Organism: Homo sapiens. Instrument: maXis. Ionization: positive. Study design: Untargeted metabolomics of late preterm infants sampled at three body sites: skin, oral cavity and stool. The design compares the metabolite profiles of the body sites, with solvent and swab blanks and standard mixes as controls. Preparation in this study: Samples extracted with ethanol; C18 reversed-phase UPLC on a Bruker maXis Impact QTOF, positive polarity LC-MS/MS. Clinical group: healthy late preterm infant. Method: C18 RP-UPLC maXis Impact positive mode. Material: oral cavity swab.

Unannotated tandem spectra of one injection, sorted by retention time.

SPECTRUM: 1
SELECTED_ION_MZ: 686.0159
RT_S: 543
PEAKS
[87.0440,28] / [99.0813,24] / [108.0850,13] / [115.0760,41] / [117.0912,100] /
[137.1080,15] / [157.1059,23] / [157.1225,38] / [175.1342,58] / [186.1260,21] /
[227.1294,22] / [233.1761,34] / [313.2002,29] / [331.2104,32] / [371.2437,19] /
[389.2547,68] / [390.2565,15] / [397.2236,20] / [447.2948,91] / [448.2982,15] /
[483.3728,13] / [503.3219,17] / [505.3392,57] / [506.3402,13] / [563.3812,70] /
[621.4241,57] / [622.4257,13] / [679.4645,40]
//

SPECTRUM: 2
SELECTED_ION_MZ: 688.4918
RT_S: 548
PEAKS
[81.0324,9] / [87.0434,11] / [97.0662,11] / [99.0800,28] / [115.0760,100] /
[117.0911,40] / [157.1227,29] / [173.1179,14] / [175.1346,27] / [185.1172,13] /
[231.1600,10] / [311.1847,27] / [313.2024,12] / [369.2268,12] / [387.2399,34] /
[389.2565,15] / [445.2815,20] / [447.2988,18] / [503.3209,15] / [505.3410,16] /
[561.3643,10] / [563.3757,11] / [621.4169,11] / [679.4644,9] / [684.9630,32] /
[685.4688,31] / [685.9772,10] / [686.5078,9]
//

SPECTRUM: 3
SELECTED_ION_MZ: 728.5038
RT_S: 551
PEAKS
[87.0445,1] / [117.0904,3] / [157.1259,1] / [175.1319,3] / [184.0754,4] /
[186.1254,3] / [233.1782,2] / [244.1655,1] / [313.2015,1] / [389.2525,3] /
[390.2570,1] / [413.2791,1] / [429.2820,1] / [447.2955,4] / [505.3371,3] /
[506.3358,1] / [563.3847,2] / [621.4255,3] / [622.4202,1] / [679.4625,2] /
[680.4718,1] / [724.4694,2] / [724.9765,7] / [725.4763,6] / [725.9794,2] /
[726.4377,1] / [726.5206,2] / [728.5039,100]
//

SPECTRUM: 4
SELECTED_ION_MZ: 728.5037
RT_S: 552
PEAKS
[117.0914,5] / [157.1059,2] / [175.1356,3] / [184.0741,2] / [186.1252,3] /
[215.1489,1] / [233.1764,2] / [244.1702,1] / [291.2200,1] / [313.2012,1] /
[331.2118,2] / [371.2441,1] / [389.2537,3] / [390.2542,1] / [429.2877,1] /
[445.2794,1] / [447.2953,4] / [505.3392,4] / [506.3434,1] / [563.3798,2] /
[621.4235,3] / [679.4628,2] / [724.9726,5] / [725.4067,1] / [725.4813,3] /
[725.9753,1] / [726.5547,1] / [728.5042,100]
//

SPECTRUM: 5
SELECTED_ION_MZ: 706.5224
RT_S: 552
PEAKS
[81.0710,5] / [87.0442,18] / [97.0651,5] / [99.0816,13] / [101.0975,4] /
[108.0856,20] / [115.0747,14] / [117.0915,36] / [137.1074,13] / [157.1240,22] /
[166.1296,7] / [175.1349,40] / [184.0756,5] / [233.1776,11] / [340.2959,4] /
[365.1392,100] / [366.1413,21] / [367.2728,6] / [425.3166,5] / [563.5432,5] /
[595.2795,4] / [651.3428,11] / [652.3473,5] / [702.9615,35] / [703.4604,22] /
[703.5310,14] / [703.9676,7] / [704.5280,4]
//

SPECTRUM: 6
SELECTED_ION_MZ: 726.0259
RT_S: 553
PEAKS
[99.0813,28] / [115.0756,18] / [117.0916,59] / [157.1057,29] / [175.1343,61] /
[186.1255,43] / [215.1457,23] / [233.1785,36] / [244.1670,12] / [291.2163,16] /
[313.2001,21] / [331.2149,25] / [371.2455,12] / [389.2534,48] / [447.2925,60] /
[448.3020,12] / [505.3353,53] / [506.3408,18] / [563.3808,56] / [564.3853,14] /
[603.4037,11] / [621.4224,41] / [667.3348,13] / [679.4609,31] / [680.4658,12] /
[723.4006,72] / [724.4001,46] / [724.4724,100]
//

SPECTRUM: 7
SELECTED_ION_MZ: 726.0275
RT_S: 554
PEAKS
[87.0439,19] / [99.0811,20] / [115.0750,22] / [117.0920,92] / [157.1036,36] /
[157.1240,35] / [175.1350,78] / [186.1272,45] / [215.1478,17] / [233.1767,41] /
[313.1999,27] / [331.2114,29] / [371.2421,14] / [389.2530,58] / [390.2609,19] /
[447.2953,75] / [448.2984,30] / [505.3377,76] / [506.3382,17] / [563.3818,58] /
[564.3851,15] / [621.4238,42] / [622.4246,14] / [679.4637,33] / [680.4663,15] /
[723.3959,100] / [724.4030,46] / [724.4753,63]
//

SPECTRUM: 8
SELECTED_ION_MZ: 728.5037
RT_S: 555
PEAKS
[99.0807,1] / [115.0754,1] / [117.0912,3] / [157.1040,2] / [175.1339,3] /
[184.0752,1] / [186.1251,2] / [215.1489,1] / [233.1767,1] / [313.2008,1] /
[331.2121,1] / [337.1073,2] / [371.2425,1] / [389.2532,3] / [445.2801,1] /
[447.2962,4] / [448.2999,1] / [505.3373,3] / [506.3423,1] / [563.3826,2] /
[564.3826,1] / [621.4226,3] / [679.4663,1] / [724.9731,1] / [725.4036,1] /
[725.4683,1] / [725.5048,1] / [728.5042,100]
//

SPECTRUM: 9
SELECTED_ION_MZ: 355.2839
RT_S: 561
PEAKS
[353.3637,5] / [355.2840,100]
//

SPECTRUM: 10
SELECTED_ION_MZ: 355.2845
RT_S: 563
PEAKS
[338.3454,9] / [353.2682,5] / [355.2840,100]
//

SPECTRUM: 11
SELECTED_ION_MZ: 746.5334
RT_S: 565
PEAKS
[99.0807,26] / [108.0847,14] / [115.0757,25] / [117.0919,100] / [157.1052,28] /
[157.1221,27] / [175.1346,66] / [184.0748,34] / [186.1253,22] / [233.1767,46] /
[291.2177,13] / [313.2021,25] / [331.2113,20] / [371.2446,13] / [389.2525,56] /
[390.2563,13] / [429.2875,12] / [447.2959,79] / [448.2977,19] / [505.3367,63] /
[506.3376,20] / [563.3807,53] / [564.3864,14] / [621.4221,47] / [622.4273,14] /
[679.4647,42] / [680.4660,17] / [737.5066,34]
//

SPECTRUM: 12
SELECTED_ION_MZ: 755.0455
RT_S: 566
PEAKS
[99.0804,37] / [115.0760,26] / [117.0915,100] / [157.1048,39] / [157.1240,31] /
[175.1340,84] / [184.0743,100] / [186.1257,54] / [215.1453,35] / [233.1761,53] /
[291.2178,16] / [313.1988,26] / [331.2141,34] / [371.2448,20] / [389.2527,88] /
[390.2593,21] / [447.2953,94] / [448.2997,19] / [505.3383,98] / [506.3437,31] /
[563.3775,86] / [564.3831,23] / [621.4203,65] / [622.4255,19] / [679.4653,53] /
[680.4619,23] / [737.5090,50] / [738.5083,20]
//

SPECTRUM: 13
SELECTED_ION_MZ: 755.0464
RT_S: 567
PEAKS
[99.0795,18] / [108.0854,18] / [115.0761,39] / [117.0919,80] / [157.1055,37] /
[157.1223,32] / [175.1348,77] / [184.0750,83] / [186.1260,59] / [215.1483,24] /
[233.1767,54] / [291.2172,18] / [313.2008,21] / [331.2108,36] / [389.2552,71] /
[390.2561,16] / [447.2966,100] / [448.2978,26] / [505.3384,95] / [506.3395,26] /
[563.3798,75] / [564.3818,23] / [621.4250,73] / [622.4248,24] / [679.4672,55] /
[680.4744,19] / [737.5075,46] / [738.5161,19]
//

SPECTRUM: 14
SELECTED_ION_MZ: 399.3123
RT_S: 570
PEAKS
[115.9633,10] / [116.9725,4] / [135.9703,3] / [149.9879,4] / [337.1096,4] /
[397.2925,4] / [397.3420,3] / [399.3120,100]
//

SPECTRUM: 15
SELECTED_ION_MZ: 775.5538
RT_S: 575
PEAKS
[87.0441,19] / [99.0806,29] / [108.0871,20] / [115.0755,30] / [117.0918,100] /
[118.0966,18] / [157.1060,33] / [157.1237,37] / [175.1340,83] / [184.0748,74] /
[186.1259,34] / [215.1489,18] / [233.1779,50] / [313.1999,20] / [331.2113,28] /
[371.2457,24] / [389.2545,89] / [447.2954,78] / [448.2991,21] / [505.3358,74] /
[506.3431,20] / [563.3792,92] / [564.3860,29] / [621.4227,56] / [679.4641,44] /
[680.4717,18] / [737.5069,36] / [738.5075,17]
//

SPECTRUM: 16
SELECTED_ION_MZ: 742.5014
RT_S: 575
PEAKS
[81.0314,2] / [87.0450,5] / [117.0906,3] / [157.1225,2] / [184.0749,16] /
[186.1265,2] / [233.1773,3] / [248.2401,2] / [260.2391,9] / [341.1998,2] /
[389.2558,2] / [417.2482,3] / [447.2924,2] / [475.2932,3] / [505.3331,3] /
[530.5053,2] / [560.5058,3] / [563.3871,2] / [603.5377,3] / [604.5487,3] /
[605.5599,2] / [621.4120,3] / [622.4246,2] / [679.4585,4] / [737.5020,3] /
[739.5745,7] / [740.5718,7] / [742.5006,100]
//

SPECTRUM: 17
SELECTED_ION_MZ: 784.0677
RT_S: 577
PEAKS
[99.0808,5] / [108.0865,6] / [115.0762,7] / [117.0915,23] / [157.1049,9] /
[157.1234,11] / [175.1339,26] / [184.0744,100] / [186.1254,13] / [215.1481,6] /
[233.1759,12] / [244.1660,5] / [291.2189,5] / [313.1991,7] / [331.2133,5] /
[389.2535,20] / [447.2953,23] / [448.2995,6] / [505.3353,17] / [506.3432,7] /
[563.3792,24] / [564.3841,7] / [621.4215,16] / [622.4261,6] / [679.4644,13] /
[680.4651,5] / [737.5062,10] / [738.5076,5]
//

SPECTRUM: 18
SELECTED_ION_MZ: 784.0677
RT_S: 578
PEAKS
[81.0319,7] / [87.0445,7] / [99.0808,10] / [108.0867,6] / [115.0756,12] /
[117.0913,36] / [157.1045,13] / [157.1230,11] / [175.1344,31] / [184.0746,100] /
[186.1255,20] / [215.1465,10] / [233.1750,18] / [244.1685,8] / [291.2172,6] /
[313.1996,8] / [331.2141,7] / [389.2528,28] / [447.2950,35] / [448.3005,7] /
[505.3368,30] / [563.3780,28] / [564.3848,9] / [621.4245,23] / [622.4261,10] /
[679.4637,20] / [680.4683,8] / [737.5074,19]
//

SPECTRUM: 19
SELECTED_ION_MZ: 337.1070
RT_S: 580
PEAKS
[335.1847,5] / [337.1071,100]
//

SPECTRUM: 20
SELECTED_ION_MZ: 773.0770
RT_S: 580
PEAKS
[99.0802,36] / [115.0757,56] / [117.0915,94] / [157.1042,26] / [157.1228,40] /
[175.1340,82] / [184.0753,28] / [186.1255,27] / [233.1768,46] / [313.1991,21] /
[331.2102,23] / [371.2425,18] / [387.2381,21] / [389.2534,75] / [445.2801,25] /
[447.2954,100] / [448.2983,18] / [503.3217,21] / [505.3370,83] / [506.3384,18] /
[563.3803,71] / [564.3845,19] / [619.4084,21] / [621.4210,61] / [622.4219,23] /
[679.4647,56] / [737.5054,40] / [771.5223,55]
//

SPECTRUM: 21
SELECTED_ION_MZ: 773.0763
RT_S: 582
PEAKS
[87.0452,10] / [99.0809,12] / [115.0759,31] / [117.0915,39] / [157.1066,11] /
[157.1229,21] / [175.1343,34] / [184.0746,21] / [186.1262,10] / [233.1768,19] /
[313.2012,10] / [331.2117,10] / [387.2350,12] / [389.2544,32] / [390.2560,8] /
[445.2812,12] / [447.2959,42] / [448.3012,8] / [503.3212,12] / [505.3385,32] /
[563.3783,28] / [564.3855,9] / [621.4209,22] / [622.4240,7] / [677.4479,8] /
[679.4645,19] / [737.5076,20] / [771.5229,100]
//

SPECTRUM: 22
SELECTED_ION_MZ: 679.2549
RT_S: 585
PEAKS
[337.1063,45] / [338.1104,8] / [365.1388,100] / [366.1419,23] / [367.1433,3]
//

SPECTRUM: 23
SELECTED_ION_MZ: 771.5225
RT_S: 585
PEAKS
[87.0444,5] / [99.0808,4] / [115.0763,4] / [117.0907,7] / [157.1028,3] /
[157.1253,6] / [175.1326,5] / [184.0760,10] / [200.1225,3] / [203.1296,2] /
[233.1766,2] / [331.2133,3] / [387.2407,2] / [389.2518,4] / [417.2379,2] /
[447.2968,5] / [448.3087,2] / [475.2945,2] / [503.3164,2] / [505.3371,3] /
[563.3763,5] / [564.3855,2] / [621.4286,4] / [679.4627,4] / [737.5070,3] /
[738.5081,3] / [769.5580,2] / [771.5203,100]
//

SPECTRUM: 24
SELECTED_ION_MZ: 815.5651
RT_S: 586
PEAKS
[99.0800,2] / [117.0917,5] / [157.1055,2] / [175.1340,4] / [186.1255,3] /
[215.1464,3] / [233.1762,3] / [313.2025,2] / [331.2122,1] / [371.2365,2] /
[389.2519,4] / [447.2970,8] / [448.2987,2] / [487.3200,1] / [503.3178,1] /
[505.3367,7] / [506.3390,1] / [561.3663,1] / [563.3802,5] / [621.4240,5] /
[634.5854,2] / [652.5913,2] / [679.4601,4] / [680.4788,1] / [737.5042,4] /
[738.5025,2] / [795.5449,2] / [815.5673,100]
//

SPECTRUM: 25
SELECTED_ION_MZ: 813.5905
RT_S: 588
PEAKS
[99.0810,33] / [115.0766,38] / [117.0916,97] / [157.1056,41] / [157.1226,35] /
[175.1349,99] / [184.0737,23] / [186.1258,65] / [215.1470,28] / [233.1764,54] /
[244.1682,24] / [291.2192,20] / [331.2136,36] / [389.2556,68] / [390.2570,21] /
[447.2962,91] / [448.3015,20] / [505.3376,95] / [506.3383,27] / [563.3777,100] /
[564.3837,34] / [621.4207,67] / [622.4260,31] / [677.4528,23] / [679.4608,76] /
[680.4676,30] / [737.5079,68] / [795.5485,50]
//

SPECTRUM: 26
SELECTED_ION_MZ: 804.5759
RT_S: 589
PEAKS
[99.0805,32] / [115.0758,41] / [117.0918,100] / [157.1049,32] / [157.1227,39] /
[175.1344,83] / [186.1260,31] / [233.1765,43] / [313.1994,23] / [331.2104,21] /
[371.2426,15] / [389.2536,72] / [447.2961,85] / [448.2992,17] / [503.3241,15] /
[505.3377,82] / [506.3408,20] / [563.3788,70] / [564.3845,18] / [619.4069,16] /
[621.4229,63] / [622.4254,21] / [679.4654,46] / [680.4662,16] / [737.5073,48] /
[795.5490,24] / [796.5514,15] / [802.8958,56]
//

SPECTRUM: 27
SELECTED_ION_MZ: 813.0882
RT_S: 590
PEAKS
[99.0807,31] / [115.0759,39] / [117.0910,95] / [157.1062,43] / [157.1221,44] /
[175.1339,95] / [186.1245,68] / [206.1425,29] / [215.1469,34] / [233.1757,55] /
[244.1663,24] / [273.1884,23] / [313.2004,33] / [331.2119,39] / [389.2520,99] /
[447.2948,91] / [505.3379,100] / [506.3394,22] / [561.3636,21] / [563.3795,98] /
[564.3807,24] / [621.4211,95] / [622.4236,34] / [679.4659,77] / [680.4664,35] /
[737.5026,56] / [738.5034,21] / [795.5496,54]
//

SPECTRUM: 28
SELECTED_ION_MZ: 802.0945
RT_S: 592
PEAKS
[87.0441,18] / [99.0811,31] / [108.0868,15] / [115.0754,39] / [117.0917,100] /
[157.1051,36] / [157.1233,37] / [175.1345,83] / [186.1256,33] / [233.1767,45] /
[313.2007,23] / [331.2111,26] / [389.2526,69] / [445.2774,16] / [447.2964,85] /
[448.2995,17] / [503.3226,19] / [505.3371,70] / [506.3423,20] / [563.3801,75] /
[564.3856,17] / [621.4203,68] / [622.4266,19] / [679.4665,50] / [737.5086,49] /
[738.5061,16] / [795.5468,37] / [800.5455,43]
//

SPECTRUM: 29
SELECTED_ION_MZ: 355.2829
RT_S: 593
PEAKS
[353.1938,4] / [353.3642,5] / [355.2841,100]
//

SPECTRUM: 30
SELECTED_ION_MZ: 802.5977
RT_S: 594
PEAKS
[99.0812,21] / [115.0760,30] / [117.0914,61] / [157.1056,23] / [157.1232,37] /
[175.1341,51] / [186.1260,36] / [233.1761,37] / [313.2011,16] / [331.2089,18] /
[387.2378,14] / [389.2530,56] / [445.2768,13] / [447.2963,62] / [505.3375,59] /
[506.3378,13] / [563.3792,43] / [564.3821,17] / [619.4052,14] / [621.4207,39] /
[622.4272,13] / [679.4598,40] / [680.4722,15] / [737.5067,36] / [795.5519,21] /
[796.5506,14] / [800.5421,100] / [801.0449,90]
//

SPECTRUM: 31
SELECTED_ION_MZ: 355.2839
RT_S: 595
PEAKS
[310.3404,4] / [355.2845,100]
//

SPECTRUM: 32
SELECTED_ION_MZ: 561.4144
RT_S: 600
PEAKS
[117.0980,2] / [157.1226,2] / [260.2403,2] / [262.2598,2] / [310.3131,3] /
[313.2002,2] / [380.2391,2] / [389.2476,3] / [447.2915,3] / [467.3088,2] /
[559.4038,5] / [561.4152,100]
//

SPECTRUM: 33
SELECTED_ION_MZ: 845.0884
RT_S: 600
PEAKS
[99.0812,2] / [115.0752,2] / [117.0913,7] / [157.1050,2] / [157.1228,3] /
[175.1336,4] / [186.1251,4] / [215.1502,2] / [233.1770,2] / [331.2105,3] /
[389.2536,6] / [447.2949,6] / [448.2960,2] / [505.3374,7] / [506.3408,2] /
[561.3694,2] / [563.3793,6] / [564.3884,2] / [621.4216,7] / [622.4240,4] /
[679.4621,7] / [680.4698,2] / [737.5054,4] / [738.5055,3] / [795.5516,4] /
[796.5486,2] / [843.5805,7] / [845.0894,100]
//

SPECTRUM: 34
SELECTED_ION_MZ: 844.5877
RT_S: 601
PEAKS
[99.0810,2] / [115.0765,2] / [117.0911,5] / [157.1051,2] / [157.1232,2] /
[175.1346,5] / [186.1250,5] / [215.1477,1] / [233.1744,3] / [244.1649,2] /
[331.2123,1] / [389.2541,6] / [390.2568,1] / [447.2937,7] / [448.3015,1] /
[505.3360,7] / [506.3410,2] / [563.3799,7] / [564.3796,2] / [619.3971,1] /
[621.4229,6] / [622.4260,2] / [679.4650,6] / [680.4712,2] / [737.5037,4] /
[738.5018,2] / [795.5454,3] / [844.5866,100]
//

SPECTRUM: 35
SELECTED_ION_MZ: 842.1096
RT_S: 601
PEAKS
[99.0800,40] / [115.0755,34] / [117.0915,88] / [157.1046,42] / [157.1224,40] /
[175.1332,80] / [186.1252,48] / [215.1459,25] / [233.1763,51] / [244.1669,17] /
[273.1871,25] / [331.2137,16] / [371.2394,17] / [389.2505,75] / [447.2944,82] /
[448.2945,24] / [505.3374,82] / [506.3395,18] / [563.3774,93] / [564.3846,25] /
[621.4218,100] / [622.4284,16] / [679.4649,85] / [680.4680,21] / [737.5078,72] /
[738.5101,24] / [795.5485,45] / [796.5533,18]
//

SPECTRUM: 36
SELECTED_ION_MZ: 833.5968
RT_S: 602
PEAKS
[99.0810,22] / [108.0867,16] / [115.0757,53] / [117.0913,100] / [157.1040,24] /
[157.1234,35] / [175.1338,64] / [186.1257,30] / [233.1774,39] / [291.2214,15] /
[313.2009,20] / [331.2118,20] / [387.2377,14] / [389.2517,65] / [445.2804,16] /
[447.2959,56] / [505.3349,62] / [506.3366,15] / [561.3616,15] / [563.3774,55] /
[564.3858,17] / [621.4180,48] / [622.4216,19] / [679.4606,51] / [680.4666,17] /
[737.5062,47] / [738.5149,15] / [795.5466,28]
//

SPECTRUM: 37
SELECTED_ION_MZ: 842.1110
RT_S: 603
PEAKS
[99.0809,33] / [115.0757,37] / [117.0913,96] / [157.1047,52] / [157.1231,44] /
[175.1341,90] / [186.1255,49] / [215.1478,37] / [233.1755,56] / [244.1665,30] /
[273.1889,19] / [313.1983,20] / [331.2104,25] / [389.2523,66] / [447.2948,92] /
[448.2964,19] / [505.3380,100] / [506.3386,25] / [563.3777,81] / [564.3799,33] /
[621.4198,86] / [622.4246,23] / [679.4626,63] / [680.4647,20] / [737.5059,63] /
[738.5080,24] / [795.5431,53] / [796.5468,29]
//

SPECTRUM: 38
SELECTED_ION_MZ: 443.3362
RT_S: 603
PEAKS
[95.0867,4] / [149.1335,2] / [179.0696,8] / [259.0363,8] / [287.1070,3] /
[315.0956,6] / [333.1086,3] / [343.1715,3] / [389.1765,7] / [440.5099,5] /
[441.3153,4] / [443.3359,100]
//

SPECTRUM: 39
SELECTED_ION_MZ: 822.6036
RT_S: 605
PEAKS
[79.0660,4] / [87.0440,32] / [99.0809,20] / [101.0962,6] / [108.0864,72] /
[115.0755,40] / [117.0918,100] / [137.1075,45] / [157.1232,36] / [158.1258,6] /
[159.1348,8] / [166.1293,15] / [173.1170,5] / [175.1339,76] / [176.1378,6] /
[195.1496,6] / [204.1558,7] / [215.1682,6] / [233.1756,42] / [234.1840,4] /
[251.1870,6] / [291.2195,11] / [309.2241,5] / [349.2647,5] / [367.2724,22] /
[425.3127,9] / [483.3570,5] / [679.4600,7]
//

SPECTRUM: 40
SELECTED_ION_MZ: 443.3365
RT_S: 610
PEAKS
[179.0702,7] / [259.0369,4] / [287.1047,2] / [315.0970,10] / [333.1089,6] /
[389.1756,13] / [440.5214,5] / [441.3183,6] / [443.3361,100]
//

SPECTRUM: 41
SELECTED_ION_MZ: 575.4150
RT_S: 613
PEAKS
[79.0679,5] / [87.0440,12] / [99.0792,6] / [108.0858,23] / [115.0738,11] /
[117.0915,11] / [137.1074,6] / [157.1227,7] / [173.1196,5] / [175.1355,19] /
[176.1379,4] / [195.1487,4] / [233.1736,5] / [261.1124,4] / [313.1977,6] /
[331.2095,8] / [337.1068,6] / [389.2492,6] / [390.2574,4] / [447.2944,13] /
[503.3232,5] / [505.3361,15] / [506.3408,4] / [563.3819,11] / [572.0297,5] /
[573.1754,6] / [573.4153,5] / [575.4211,100]
//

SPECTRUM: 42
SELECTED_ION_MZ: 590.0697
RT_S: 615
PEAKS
[117.0925,3] / [155.0788,5] / [174.0730,11] / [175.0708,4] / [203.0945,8] /
[204.0929,3] / [207.0158,3] / [209.0316,3] / [232.1146,9] / [233.1131,5] /
[247.0476,4] / [249.0659,7] / [261.1353,5] / [290.1585,3] / [305.0860,3] /
[307.1052,4] / [333.2054,3] / [365.1439,3] / [389.2547,4] / [409.2669,3] /
[423.1941,2] / [438.2882,3] / [447.2956,6] / [481.2356,3] / [505.3363,6] /
[539.2735,3] / [563.3803,4] / [590.0682,100]
//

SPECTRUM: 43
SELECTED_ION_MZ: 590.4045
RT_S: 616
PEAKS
[99.0796,2] / [115.0759,2] / [117.0921,4] / [155.0800,4] / [174.0736,7] /
[175.0713,5] / [203.0934,6] / [204.0922,3] / [232.1154,6] / [233.1174,4] /
[247.0497,4] / [249.0637,8] / [261.1357,4] / [262.1389,2] / [290.1566,3] /
[307.1071,4] / [331.2135,3] / [333.2060,6] / [365.1478,5] / [389.2535,8] /
[423.1909,5] / [438.2892,3] / [447.2937,8] / [481.2350,4] / [505.3377,5] /
[539.2775,3] / [563.3784,4] / [590.4038,100]
//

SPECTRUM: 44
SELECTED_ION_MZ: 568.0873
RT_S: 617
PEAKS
[79.0659,3] / [87.0446,14] / [99.0804,5] / [100.0863,2] / [101.0946,2] /
[108.0851,5] / [109.1007,2] / [115.0741,7] / [116.0789,2] / [117.0925,24] /
[157.1232,7] / [175.1335,12] / [233.1793,3] / [282.2799,7] / [310.3113,3] /
[367.2756,3] / [397.3571,2] / [411.3646,100] / [412.3680,19] / [413.3787,3] /
[565.4951,2]
//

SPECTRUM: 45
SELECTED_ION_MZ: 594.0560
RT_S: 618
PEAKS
[99.0805,8] / [155.0780,7] / [174.0734,31] / [175.0728,15] / [203.0918,15] /
[204.0905,11] / [207.0180,7] / [209.0330,18] / [211.0309,6] / [232.1160,18] /
[247.0499,14] / [249.0639,23] / [251.0518,7] / [305.0893,10] / [307.1071,17] /
[365.1502,11] / [389.2584,10] / [423.1893,10] / [425.1906,8] / [447.2978,10] /
[481.2346,12] / [505.3378,19] / [539.2736,13] / [563.3764,22] / [590.4021,31] /
[590.7373,100] / [591.0728,47] / [591.4105,22]
//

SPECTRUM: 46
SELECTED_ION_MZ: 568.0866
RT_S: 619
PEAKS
[79.0654,3] / [87.0446,22] / [99.0818,13] / [108.0858,3] / [115.0768,12] /
[117.0918,15] / [135.1182,3] / [157.1231,10] / [158.1319,3] / [175.1341,8] /
[251.1869,4] / [282.2811,5] / [310.3144,3] / [411.3644,100] / [412.3700,20] /
[565.3360,3]
//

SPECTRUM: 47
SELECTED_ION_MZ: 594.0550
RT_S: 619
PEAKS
[155.0794,11] / [174.0743,31] / [175.0697,14] / [203.0945,22] / [209.0323,12] /
[211.0292,8] / [232.1133,17] / [233.1125,7] / [247.0468,16] / [249.0636,29] /
[261.1369,9] / [305.0891,12] / [307.1067,18] / [309.1003,9] / [365.1496,11] /
[389.2544,10] / [423.1927,12] / [447.2941,20] / [483.2285,7] / [505.3326,16] /
[539.2746,7] / [563.3795,23] / [590.4044,28] / [590.7372,100] / [591.0739,47] /
[591.4083,17] / [591.4571,8] / [591.7340,8]
//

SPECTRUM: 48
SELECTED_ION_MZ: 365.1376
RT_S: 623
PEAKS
[105.0330,5] / [365.1379,100]
//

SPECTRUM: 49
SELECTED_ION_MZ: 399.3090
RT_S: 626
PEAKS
[105.0327,4] / [115.9644,7] / [117.9610,2] / [133.0969,2] / [133.9765,3] /
[137.1306,2] / [144.1383,4] / [396.4249,16] / [397.3437,14] / [397.4242,13] /
[399.3104,100]
//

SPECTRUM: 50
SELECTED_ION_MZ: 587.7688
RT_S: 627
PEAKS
[59.0520,8] / [79.0659,9] / [81.0709,4] / [87.0446,38] / [99.0801,36] /
[101.0959,6] / [108.0860,17] / [115.0752,25] / [117.0914,68] / [118.0937,5] /
[137.1061,4] / [157.1235,22] / [158.1259,5] / [175.1339,35] / [176.1401,5] /
[233.1747,7] / [331.9473,6] / [333.2048,16] / [367.2677,5] / [393.9751,6] /
[455.9927,5] / [475.9933,10] / [496.0024,4] / [558.0164,100] / [559.0184,6] /
[586.0496,37]
//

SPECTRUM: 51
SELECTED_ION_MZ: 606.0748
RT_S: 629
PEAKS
[99.0817,21] / [117.0923,31] / [155.0798,81] / [157.1279,15] / [174.0741,81] /
[175.0717,21] / [175.1327,21] / [203.0936,80] / [204.0920,27] / [232.1156,100] /
[233.1123,39] / [247.0490,26] / [249.0630,45] / [251.0644,20] / [261.1383,51] /
[262.1371,35] / [290.1565,28] / [307.1065,16] / [365.1515,16] / [380.2494,26] /
[389.2455,18] / [438.2861,19] / [447.2956,33] / [448.3009,19] / [467.3106,27] /
[505.3378,17] / [539.2742,22] / [597.3141,16]
//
